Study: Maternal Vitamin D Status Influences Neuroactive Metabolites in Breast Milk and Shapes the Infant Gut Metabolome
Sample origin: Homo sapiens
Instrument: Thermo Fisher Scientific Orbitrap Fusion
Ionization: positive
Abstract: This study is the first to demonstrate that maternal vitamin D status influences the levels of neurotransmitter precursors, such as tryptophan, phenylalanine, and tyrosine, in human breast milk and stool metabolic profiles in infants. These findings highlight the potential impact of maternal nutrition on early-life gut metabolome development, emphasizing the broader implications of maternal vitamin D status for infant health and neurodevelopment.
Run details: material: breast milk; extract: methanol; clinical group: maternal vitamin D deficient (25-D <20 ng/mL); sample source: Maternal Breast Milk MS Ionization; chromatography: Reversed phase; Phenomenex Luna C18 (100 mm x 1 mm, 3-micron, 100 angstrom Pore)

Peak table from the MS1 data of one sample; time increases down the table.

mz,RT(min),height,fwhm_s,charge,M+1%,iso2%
201.9757,36.81,2.0e5,9,1,5,38
199.9753,36.83,1.7e5,12,-,-,-
201.9757,36.86,2.1e5,4,-,-,-
113.9637,36.86,1.0e6,8,-,-,-
129.0546,36.88,2.0e5,21,-,-,-
113.9637,36.96,1.0e6,7,-,-,-
113.9637,37.05,1.0e6,2,-,-,-
371.3008,37.06,1.2e5,4,1,18,-
113.9637,37.07,1.0e6,6,-,-,-
129.0546,37.15,1.9e5,6,-,-,-
113.9637,37.20,9.8e5,3,-,-,-
129.0546,37.26,1.9e5,19,-,-,-
113.9637,37.29,9.3e5,4,-,-,-
115.9641,37.34,1.2e5,103,-,-,-
113.9637,37.45,9.4e5,9,-,-,-
129.0546,37.66,1.8e5,2,-,-,-
129.0546,37.69,1.8e5,3,-,-,-
113.9637,37.98,7.6e5,2,-,-,-
129.0546,37.98,1.8e5,4,-,-,-
113.9637,38.08,7.6e5,2,-,-,-
129.0546,38.13,1.7e5,3,-,-,-
186.9561,38.16,6.2e5,4,-,-,-
186.9562,38.24,6.0e5,9,-,-,-
129.0546,38.35,1.8e5,20,-,-,-
129.0546,38.55,1.7e5,4,-,-,-
129.0546,38.60,1.8e5,4,-,-,-
186.9562,38.63,5.5e5,6,-,-,-
129.0546,38.64,1.6e5,3,-,-,-
129.0546,38.72,1.6e5,3,-,-,-
186.9562,38.75,4.8e5,13,-,-,-
129.0546,38.76,1.7e5,5,-,-,-
129.0546,38.86,1.7e5,6,-,-,-
371.3006,38.96,1.1e5,6,1,26,-
113.9637,38.98,6.6e5,32,-,-,-
186.9562,39.00,4.3e5,5,-,-,-
129.0546,39.01,1.7e5,8,-,-,-
186.9562,39.09,4.0e5,4,-,-,-
129.0546,39.15,1.6e5,5,-,-,-
129.0546,39.25,1.7e5,6,-,-,-
129.0546,39.39,1.7e5,5,-,-,-
